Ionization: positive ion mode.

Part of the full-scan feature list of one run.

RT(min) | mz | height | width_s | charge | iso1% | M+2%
0.85 | 510.843 | 4.2e1 | 3 | - | - | -
0.85 | 674.784 | 3.6e1 | 3 | - | - | -
0.86 | 219.026 | 9.9e1 | 6 | - | - | -
0.86 | 425.866 | 7.9e1 | 4 | - | - | -
0.86 | 159.075 | 4.5e1 | 4 | - | - | -
0.86 | 512.813 | 3.9e1 | 3 | - | - | -
0.88 | 297.084 | 6.1e1 | 5 | - | - | -
0.89 | 249.036 | 7.6e1 | 7 | - | - | -
0.91 | 293.062 | 7.0e1 | 4 | - | - | -
0.91 | 427.072 | 1.1e2 | 4 | - | - | -
0.91 | 323.074 | 1.1e2 | 5 | - | - | -
0.91 | 786.173 | 1.1e2 | 2 | - | - | -
0.91 | 527.145 | 6.6e1 | 3 | - | - | -
0.91 | 428.082 | 6.2e1 | 3 | - | - | -
0.92 | 490.171 | 6.9e1 | 7 | - | - | -
0.92 | 514.972 | 6.5e1 | 4 | - | - | -
0.92 | 614.922 | 5.7e1 | 3 | - | - | -
0.92 | 134.045 | 5.7e1 | 13 | - | - | -
0.92 | 462.181 | 5.4e1 | 6 | - | - | -
0.92 | 553.054 | 5.3e1 | 5 | - | - | -
0.92 | 527.992 | 3.3e1 | 3 | - | - | -
0.93 | 263.017 | 1.2e2 | 10 | - | - | -
0.93 | 337.085 | 1.0e2 | 6 | - | - | -
0.93 | 210.941 | 3.5e1 | 2 | - | - | -
0.94 | 515.960 | 8.0e1 | 6 | - | - | -
0.94 | 344.951 | 4.9e1 | 4 | - | - | -
0.94 | 497.983 | 3.4e1 | 3 | - | - | -
0.95 | 309.089 | 9.9e1 | 6 | - | - | -
0.95 | 398.053 | 6.2e1 | 4 | - | - | -
0.95 | 616.042 | 3.6e1 | 6 | - | - | -
0.95 | 233.059 | 3.4e1 | 4 | - | - | -
0.96 | 306.994 | 1.1e2 | 2 | - | - | -
0.96 | 291.019 | 5.1e1 | 5 | - | - | -
0.96 | 499.111 | 9.3e1 | 7 | - | - | -
0.96 | 460.201 | 6.8e1 | 5 | - | - | -
0.96 | 397.050 | 5.9e1 | 5 | - | - | -
0.96 | 141.018 | 5.7e1 | 6 | - | - | -
0.96 | 500.110 | 5.0e1 | 5 | - | - | -
0.96 | 179.051 | 4.8e1 | 6 | - | - | -
0.96 | 463.051 | 4.3e1 | 5 | - | - | -
